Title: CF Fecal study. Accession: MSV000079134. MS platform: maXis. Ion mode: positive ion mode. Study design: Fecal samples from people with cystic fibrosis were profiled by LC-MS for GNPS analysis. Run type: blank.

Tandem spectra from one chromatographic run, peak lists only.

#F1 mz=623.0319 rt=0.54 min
strong (>30%): 331.9537 337.2771 393.9718 413.9798 475.9915 477.9925 540.0106 558.0134 623.0290
medium (5-30%): 290.9275 351.9623 455.9943 495.9986

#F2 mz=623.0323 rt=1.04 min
strong (>30%): 289.9390 333.9460 351.9607 391.9778 393.9675 475.9983 477.9886 540.0089 558.0162 623.0303
medium (5-30%): 269.9391 270.9367 331.9548 352.9615 353.9529 413.9784 416.9564 455.9865

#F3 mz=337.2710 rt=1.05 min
strong (>30%): 337.2701
medium (5-30%): 335.2536
weak (<5%): 315.2378

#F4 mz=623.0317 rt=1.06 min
strong (>30%): 393.9726 415.9700 455.9832 477.9929 540.0063 558.0154 623.0306
medium (5-30%): 289.9460 311.9500 331.9562 352.9397

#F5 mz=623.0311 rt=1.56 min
strong (>30%): 307.9512 349.9661 353.9577 393.9709 413.9758 415.9688 475.9888 477.9883 540.0056 558.0107 623.0278
medium (5-30%): 125.9909 289.9506 352.9368 371.9673 456.9906 541.0192

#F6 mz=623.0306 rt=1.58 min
strong (>30%): 393.9669 477.9926 540.0083 558.0123 623.0290
medium (5-30%): 291.9366 292.9230 329.9467 331.9536 334.9294 349.9592 353.9459 373.9674 413.9782 415.9689 455.9928 475.9961 541.0110

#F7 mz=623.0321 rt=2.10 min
strong (>30%): 247.9277 475.9964 477.9858 540.0076 623.0324
medium (5-30%): 248.9834 331.9563 333.9469 351.9557 354.9501 393.9763 413.9803 415.9751 455.9852 558.0165

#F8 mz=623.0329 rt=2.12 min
strong (>30%): 289.9437 351.9655 393.9712 395.9610 455.9911 475.9963 477.9903 540.0057 623.0342
medium (5-30%): 246.9159 287.9457 331.9525 413.9902 415.9758 558.0133

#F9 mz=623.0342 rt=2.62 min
strong (>30%): 248.9229 331.9502 351.9606 352.9452 393.9695 413.9762 415.9718 458.0076 475.9991 477.9952 540.0055 623.0366
medium (5-30%): 541.0154

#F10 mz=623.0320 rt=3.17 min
strong (>30%): 125.9933 329.9570 353.9572 393.9674 413.9748 415.9652 455.9889 475.9893 477.9964 540.0063 541.0105 558.0221 623.0336

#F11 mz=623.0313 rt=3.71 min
strong (>30%): 204.9726 309.9535 331.9492 393.9660 415.9715 475.9955 477.9819 540.0012 623.0300
medium (5-30%): 245.9386 349.9717

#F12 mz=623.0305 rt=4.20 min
strong (>30%): 212.9160 245.9356 274.9332 309.9525 353.9585 393.9796 455.9864 475.9944 477.9868 540.0054 558.0229

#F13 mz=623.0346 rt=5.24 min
strong (>30%): 269.9956 393.9803 415.9716 455.9792 476.0005 477.9904 540.0035 558.0085 623.0298

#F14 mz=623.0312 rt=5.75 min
strong (>30%): 353.9657 393.9683 413.9758 455.9890 477.9922 540.0046 558.0193 623.0365
medium (5-30%): 191.9558 267.9315 371.9648

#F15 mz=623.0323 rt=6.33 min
strong (>30%): 477.9893 540.0051 623.0316
medium (5-30%): 155.0115 221.1385 290.9282 337.2618 413.9801

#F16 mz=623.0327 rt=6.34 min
strong (>30%): 351.9530 455.9838 539.9999 623.0298
medium (5-30%): 208.9856 290.9337 292.9212 373.9686 413.9733

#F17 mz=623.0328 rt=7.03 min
strong (>30%): 373.9696 455.9894 475.9914 477.9882 540.0052 558.0080 619.3693 623.0331

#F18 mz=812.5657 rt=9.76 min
strong (>30%): 184.0732
medium (5-30%): 125.0006 185.0788 186.0796 264.2700 326.3010 337.2724 495.3781 552.5338 552.6251 553.5355 654.5986 808.5749 809.5815 810.5900

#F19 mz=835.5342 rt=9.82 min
strong (>30%): 184.0734 575.5034 576.5062 832.5831
medium (5-30%): 185.0771 239.2335 263.2324 337.2717 577.5134 578.5129 833.5863

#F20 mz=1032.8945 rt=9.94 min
strong (>30%): 560.5006 561.5065
medium (5-30%): 491.4098 492.4070 495.3783 496.3816 562.5059 563.5239 606.5396
weak (<5%): 561.5865

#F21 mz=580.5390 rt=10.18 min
strong (>30%): 265.2495 280.2981 297.2765 298.3097 566.5482
medium (5-30%): 109.1001 121.0986 149.1425 247.2385 266.2573 268.3081 280.3412 548.5471 577.5142

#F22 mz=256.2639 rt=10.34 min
strong (>30%): 256.2640
weak (<5%): 238.2544

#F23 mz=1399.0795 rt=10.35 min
strong (>30%): 804.5505 805.5584
medium (5-30%): 621.4927 745.4790 746.4865 806.5538
weak (<5%): 622.4939

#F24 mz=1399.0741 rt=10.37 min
strong (>30%): 804.5516 805.5540
medium (5-30%): 621.4868 745.4778 746.4834 805.6449 806.5598
weak (<5%): 146.9814 622.4938 747.4806 807.5622

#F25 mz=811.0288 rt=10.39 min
strong (>30%): 184.0729
medium (5-30%): 146.9791 185.0752 337.2712 478.3274 496.3901 526.3314 807.5671 808.5829
weak (<5%): 314.2764 338.2708 363.9782 479.3289 495.3770 527.3332 550.5525 553.5463 806.5748

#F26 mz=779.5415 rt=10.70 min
strong (>30%): 184.0746
weak (<5%): 185.0765

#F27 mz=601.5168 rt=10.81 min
strong (>30%): 601.5155
medium (5-30%): 598.4848 599.4915
weak (<5%): 299.2887

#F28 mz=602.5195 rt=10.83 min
strong (>30%): 602.5174
medium (5-30%): 206.1399 599.4918 600.4977

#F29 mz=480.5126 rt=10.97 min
strong (>30%): 480.5135
medium (5-30%): 102.0916 228.2316 256.2610
weak (<5%): 184.0753 257.2652 284.2926 340.3583

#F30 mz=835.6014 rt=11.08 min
strong (>30%): 184.0724
medium (5-30%): 146.9813 185.0743 242.2903 575.5087 832.5772 835.6001
